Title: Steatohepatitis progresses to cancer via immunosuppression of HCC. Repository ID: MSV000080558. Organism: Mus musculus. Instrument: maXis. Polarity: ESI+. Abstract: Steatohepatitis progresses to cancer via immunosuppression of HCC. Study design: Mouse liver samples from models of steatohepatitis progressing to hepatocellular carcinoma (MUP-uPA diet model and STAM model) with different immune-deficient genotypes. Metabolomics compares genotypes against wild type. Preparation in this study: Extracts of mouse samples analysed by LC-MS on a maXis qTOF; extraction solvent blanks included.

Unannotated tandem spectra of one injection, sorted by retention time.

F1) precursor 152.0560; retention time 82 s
82.0138; 10 / 111.0788; 10 / 128.0336; 12 / 133.9904; 11 / 135.0273; 10
135.9409; 11 / 152.0535; 100

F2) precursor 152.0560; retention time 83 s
86.9920; 10 / 125.0000; 8 / 126.0947; 8 / 130.0109; 6 / 133.9600; 10
134.9406; 13 / 146.0241; 15 / 148.9696; 9 / 152.0542; 100

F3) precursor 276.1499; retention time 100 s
86.0977; 100 / 136.0703; 50 / 143.0776; 42 / 189.1258; 100 / 193.1673; 49
217.0121; 54 / 231.1137; 86 / 238.1161; 43 / 259.0871; 47 / 260.1473; 41

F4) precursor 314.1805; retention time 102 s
110.0672; 9 / 112.0497; 7 / 116.0683; 13 / 117.0772; 10 / 215.1417; 9
223.9183; 8 / 255.1303; 25 / 299.1698; 11 / 312.1827; 11 / 314.1783; 100

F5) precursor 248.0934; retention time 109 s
109.0645; 100 / 116.0696; 98 / 129.1015; 92 / 137.9984; 71 / 171.0669; 80
172.0376; 71 / 185.0667; 90 / 222.1318; 84 / 233.1538; 82 / 248.0946; 82

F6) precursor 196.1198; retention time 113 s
120.0805; 100 / 121.0831; 16 / 129.1000; 14 / 133.0697; 13 / 150.9655; 16
173.9819; 12 / 179.0742; 17 / 181.0054; 11 / 193.1306; 11 / 196.1201; 32

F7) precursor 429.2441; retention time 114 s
136.0607; 8 / 210.0808; 6 / 225.0830; 7 / 282.0966; 6 / 316.1634; 12
367.1882; 5 / 409.2221; 8 / 412.2169; 7 / 427.2157; 10 / 429.2459; 100

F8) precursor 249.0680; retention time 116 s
91.0528; 8 / 129.1049; 9 / 166.0647; 9 / 175.1167; 8 / 175.9968; 11
176.0825; 8 / 202.1149; 11 / 216.1057; 11 / 240.1262; 8 / 249.0685; 100

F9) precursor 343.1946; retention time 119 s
114.0528; 71 / 115.0895; 65 / 154.0711; 62 / 169.0646; 67 / 183.1459; 72
211.1041; 100 / 228.1300; 63 / 247.1143; 79 / 324.1925; 74 / 341.1812; 77

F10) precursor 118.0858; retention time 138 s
98.9741; 9 / 118.0839; 100

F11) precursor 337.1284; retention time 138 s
134.0971; 38 / 149.0602; 24 / 173.1268; 36 / 193.0813; 31 / 219.1351; 36
223.1069; 30 / 237.1469; 100 / 319.1207; 62 / 321.2114; 30 / 337.1313; 37

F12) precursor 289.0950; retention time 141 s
86.0627; 17 / 95.0485; 6 / 107.0490; 12 / 146.0976; 6 / 224.1628; 9
227.1171; 7 / 242.1762; 7 / 247.0811; 9 / 287.1374; 7 / 289.0963; 100

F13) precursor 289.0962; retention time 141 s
85.0397; 6 / 113.0609; 5 / 120.0472; 6 / 135.0794; 6 / 224.1618; 5
259.0870; 5 / 272.0859; 5 / 287.1533; 7 / 287.1958; 8 / 289.0969; 100

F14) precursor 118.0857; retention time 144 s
91.0555; 11 / 118.0882; 100

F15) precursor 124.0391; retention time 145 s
84.9591; 8 / 124.0390; 100

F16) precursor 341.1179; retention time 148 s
86.0968; 13 / 101.0714; 13 / 114.0901; 14 / 157.0108; 20 / 199.1796; 14
214.1136; 15 / 230.1365; 13 / 339.1392; 17 / 339.1815; 25 / 341.1169; 100

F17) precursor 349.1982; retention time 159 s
86.0992; 69 / 195.1177; 73 / 216.1400; 65 / 232.0619; 100 / 247.1267; 59
255.1488; 58 / 330.1741; 64 / 331.1232; 67 / 331.1917; 67 / 349.1978; 74

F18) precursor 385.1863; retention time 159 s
116.0707; 15 / 123.0547; 29 / 132.1001; 11 / 155.0786; 18 / 244.0540; 10
263.1352; 30 / 268.1657; 21 / 365.1921; 15 / 383.2102; 17 / 385.1817; 100

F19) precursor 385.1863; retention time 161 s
116.0686; 35 / 124.0753; 20 / 138.0545; 15 / 145.0996; 17 / 255.1750; 23
263.1311; 25 / 319.1760; 15 / 347.2178; 15 / 383.2133; 29 / 385.1843; 100

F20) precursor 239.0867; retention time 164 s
121.0967; 8 / 129.0731; 13 / 129.1001; 8 / 163.1136; 11 / 180.0836; 12
186.1340; 9 / 210.0999; 11 / 219.0804; 10 / 221.1605; 8 / 239.0867; 100

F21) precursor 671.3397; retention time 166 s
101.0721; 17 / 136.0748; 38 / 166.0827; 18 / 185.0946; 35 / 249.1572; 47
277.1534; 24 / 292.1252; 19 / 405.2119; 26 / 506.2563; 21 / 671.3376; 100

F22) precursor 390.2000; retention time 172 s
129.0645; 4 / 162.1082; 4 / 246.1199; 5 / 247.1372; 14 / 258.1501; 4
293.1446; 11 / 372.1112; 4 / 373.1849; 4 / 388.1923; 5 / 390.1968; 100

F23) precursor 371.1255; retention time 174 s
148.0747; 31 / 166.0854; 100 / 167.0947; 7 / 228.0295; 10 / 255.1545; 6
273.1582; 12 / 291.1675; 82 / 292.1741; 7 / 303.1865; 6 / 369.1292; 7

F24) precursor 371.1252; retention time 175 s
116.0669; 7 / 148.0740; 20 / 166.0853; 100 / 167.0867; 8 / 228.0299; 13
273.1594; 9 / 291.1686; 99 / 292.1700; 12 / 369.1983; 8 / 371.1293; 7

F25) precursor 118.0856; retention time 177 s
117.0731; 15 / 117.9782; 6 / 118.0515; 9 / 118.0638; 13 / 118.0859; 100
118.1229; 7

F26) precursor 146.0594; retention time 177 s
85.0103; 9 / 104.0119; 8 / 112.0380; 11 / 118.0628; 22 / 121.9649; 6
122.0224; 16 / 127.0344; 10 / 131.0862; 9 / 134.9704; 9 / 146.0571; 100

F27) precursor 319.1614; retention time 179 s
107.0830; 6 / 111.0427; 8 / 116.0703; 6 / 149.0955; 7 / 165.0609; 6
191.1506; 5 / 222.1090; 31 / 223.1177; 5 / 253.1467; 7 / 319.1615; 100

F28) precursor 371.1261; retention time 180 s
148.0752; 35 / 166.0840; 100 / 167.0882; 14 / 208.0566; 9 / 228.0307; 20
273.1603; 18 / 291.1693; 46 / 292.1703; 11 / 303.1165; 13 / 369.1867; 12

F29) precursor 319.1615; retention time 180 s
148.0094; 8 / 180.1054; 8 / 183.0727; 8 / 222.1090; 23 / 240.0927; 22
241.0919; 11 / 246.1365; 9 / 257.1671; 21 / 275.2095; 9 / 319.1596; 100

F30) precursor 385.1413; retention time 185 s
116.0680; 3 / 120.0798; 3 / 124.0763; 9 / 138.0917; 3 / 180.1008; 83
181.1041; 9 / 260.0511; 3 / 273.1459; 2 / 303.1687; 100 / 304.1708; 23
